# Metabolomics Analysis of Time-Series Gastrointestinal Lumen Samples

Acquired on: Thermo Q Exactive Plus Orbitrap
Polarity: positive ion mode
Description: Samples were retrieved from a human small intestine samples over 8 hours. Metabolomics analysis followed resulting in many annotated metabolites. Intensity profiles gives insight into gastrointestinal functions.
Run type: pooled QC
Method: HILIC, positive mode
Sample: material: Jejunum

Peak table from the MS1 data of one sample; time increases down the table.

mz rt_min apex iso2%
214.150 4.31 5.2e5 -
214.109 4.31 2.6e5 -
95.049 4.31 4.1e5 -
88.112 4.32 1.3e6 -
74.097 4.33 1.6e6 -
135.102 4.33 1.1e6 -
60.045 4.34 7.9e5 -
95.049 4.34 4.4e5 -
214.036 4.34 3.8e5 -
88.112 4.36 1.2e6 -
406.187 4.36 3.2e5 -
101.080 4.36 5.3e5 -
214.144 4.36 4.1e5 -
116.144 4.37 2.4e5 -
135.092 4.37 2.6e5 -
214.150 4.38 4.6e5 -
123.100 4.39 8.0e5 -
412.307 4.39 3.8e5 -
102.128 4.40 1.6e6 -
151.097 4.40 8.5e5 -
135.092 4.42 5.0e5 -
212.104 4.42 9.4e5 -
60.045 4.43 8.5e5 -
302.233 4.45 2.0e6 -
88.112 4.45 1.1e6 -
529.368 4.45 8.8e5 -
329.252 4.45 2.2e5 -
501.337 4.45 1.8e6 -
135.102 4.45 1.1e6 -
506.292 4.45 5.1e5 -
80.134 4.45 4.6e5 -
466.300 4.46 2.2e6 2
484.310 4.46 1.0e6 -
60.045 4.46 9.0e5 -
61.040 4.46 6.0e5 -
152.128 4.46 2.2e5 -
328.249 4.46 1.2e6 -
316.249 4.46 4.1e5 -
196.155 4.46 2.2e5 -
88.112 4.47 1.2e6 -
97.076 4.47 6.6e5 -
77.039 4.49 1.7e6 -
80.134 4.49 7.4e5 -
237.070 4.49 7.2e5 -
197.067 4.49 4.9e5 -
214.030 4.49 4.7e5 -
170.060 4.50 2.7e5 -
118.066 4.51 2.3e6 -
245.093 4.51 7.1e5 -
239.149 4.51 2.2e5 -
163.133 4.52 1.2e6 -
338.233 4.52 2.7e5 -
176.071 4.54 2.1e6 -
472.304 4.54 1.2e6 -
289.056 4.54 3.6e5 -
92.037 4.54 3.4e5 -
86.060 4.54 2.8e5 -
227.067 4.54 3.2e5 -
192.102 4.54 3.2e5 -
81.034 4.54 3.2e5 -
386.291 4.56 1.6e6 2
77.039 4.56 1.5e6 -
453.345 4.56 1.1e6 -
314.233 4.56 9.2e5 -
473.308 4.56 3.4e5 -
151.062 4.57 1.0e6 -
283.104 4.57 7.7e5 -
74.097 4.58 1.7e6 -
414.301 4.58 2.4e6 5
135.102 4.58 1.0e6 -
89.060 4.58 2.5e5 -
88.112 4.59 1.1e6 -
138.092 4.59 7.7e5 -
194.118 4.61 3.2e5 -
450.323 4.61 2.2e5 -
74.097 4.62 1.6e6 -
494.349 4.62 5.1e5 -
358.260 4.63 2.4e6 2
184.064 4.63 2.3e6 -
466.300 4.63 1.7e6 -
501.337 4.63 1.5e6 -
226.119 4.63 9.5e5 -
484.310 4.63 7.9e5 -
529.368 4.63 6.8e5 -
104.107 4.63 4.2e5 -
229.122 4.63 4.1e5 -
506.292 4.63 3.6e5 -
539.407 4.63 3.4e5 -
258.098 4.65 2.3e5 -
300.218 4.65 4.8e5 -
130.087 4.65 3.5e5 -
356.244 4.65 3.4e5 -
206.103 4.65 2.9e5 -
384.275 4.65 2.7e5 -
512.396 4.65 2.2e5 -
214.109 4.66 3.3e5 -
214.144 4.67 4.2e5 -
153.103 4.68 2.3e5 -
144.983 4.69 2.3e6 -
206.051 4.69 1.3e6 -
484.364 4.69 5.7e5 -
214.030 4.69 5.7e5 -
251.049 4.69 3.9e5 -
334.150 4.69 3.4e5 -
142.123 4.69 2.2e5 -
100.112 4.70 9.4e5 -
205.043 4.70 5.5e5 -
114.092 4.70 3.9e5 -
252.117 4.70 3.0e5 -
329.176 4.70 2.7e5 -
102.128 4.71 2.0e6 -
225.070 4.71 1.1e6 -
123.100 4.71 1.0e6 -
138.092 4.71 8.3e5 -
270.128 4.72 5.3e5 -
95.068 4.72 2.4e5 -
328.119 4.73 8.4e5 -
98.097 4.73 5.1e5 -
150.103 4.73 3.8e5 -
223.054 4.73 3.1e5 -
118.086 4.74 3.6e5 -
319.101 4.74 2.3e5 -
69.045 4.74 2.5e6 -
118.066 4.74 2.4e6 -
166.087 4.74 6.7e5 -
312.218 4.74 2.8e5 -
214.149 4.75 7.0e5 -
124.087 4.75 4.5e5 -
324.192 4.75 3.1e5 -
288.218 4.75 3.1e5 -
227.103 4.76 6.1e5 -
279.135 4.76 3.0e5 -
60.045 4.77 1.1e6 -
150.092 4.78 1.1e6 -
93.814 4.78 2.4e5 -
333.157 4.78 2.3e5 -
95.062 4.79 1.1e6 -
214.031 4.79 6.0e5 -
274.275 4.79 5.4e5 -
214.145 4.79 5.4e5 -
94.318 4.79 2.3e5 -
93.058 4.80 4.6e5 -
60.064 4.80 3.3e5 -
80.050 4.80 2.9e5 -
111.056 4.80 2.8e5 -
78.034 4.80 2.7e5 -
79.021 4.80 2.5e5 -
144.983 4.80 2.4e6 -
146.981 4.80 1.1e6 -
585.272 4.80 6.7e5 -
79.042 4.80 3.5e5 -
584.263 4.80 2.8e5 -
116.144 4.81 3.3e5 -
130.159 4.81 2.5e5 -
310.202 4.82 1.2e6 -
136.062 4.82 1.0e6 -
347.125 4.82 3.3e5 -
444.312 4.82 2.4e5 -
102.128 4.83 2.0e6 -
358.260 4.83 1.5e6 -
176.129 4.83 2.7e5 -
655.277 4.83 2.3e5 -
88.112 4.83 1.4e6 -
257.114 4.83 1.1e6 -
268.264 4.83 1.0e6 -
735.590 4.83 6.5e5 -
180.102 4.83 2.5e5 -
121.966 4.83 2.4e5 -
497.386 4.84 5.6e5 -
585.377 4.84 3.2e5 -
178.123 4.84 2.4e5 -
472.304 4.85 2.3e6 -
481.220 4.85 3.8e5 -
488.279 4.85 2.7e5 -
175.149 4.87 2.5e5 -
91.054 4.87 1.9e6 -
481.365 4.87 4.2e5 -
149.133 4.87 2.9e5 -
417.310 4.88 1.1e6 -
95.086 4.88 4.5e5 -
159.117 4.88 4.2e5 -
506.331 4.88 4.2e5 -
117.070 4.89 5.1e5 -
103.054 4.89 3.1e5 -
177.128 4.89 3.1e5 -
339.269 4.89 2.1e6 -
105.070 4.89 1.8e6 -
201.164 4.89 7.6e5 -
433.151 4.89 3.5e5 -
108.078 4.90 2.3e6 -
116.835 4.90 8.0e5 -
128.062 4.90 7.7e5 -
115.054 4.90 7.2e5 -
93.070 4.90 6.0e5 -
116.837 4.90 5.4e5 -
103.573 4.91 2.4e6 -
103.575 4.91 1.4e6 -
119.086 4.91 1.1e6 -
108.326 4.91 1.0e6 -
145.102 4.91 6.8e5 -
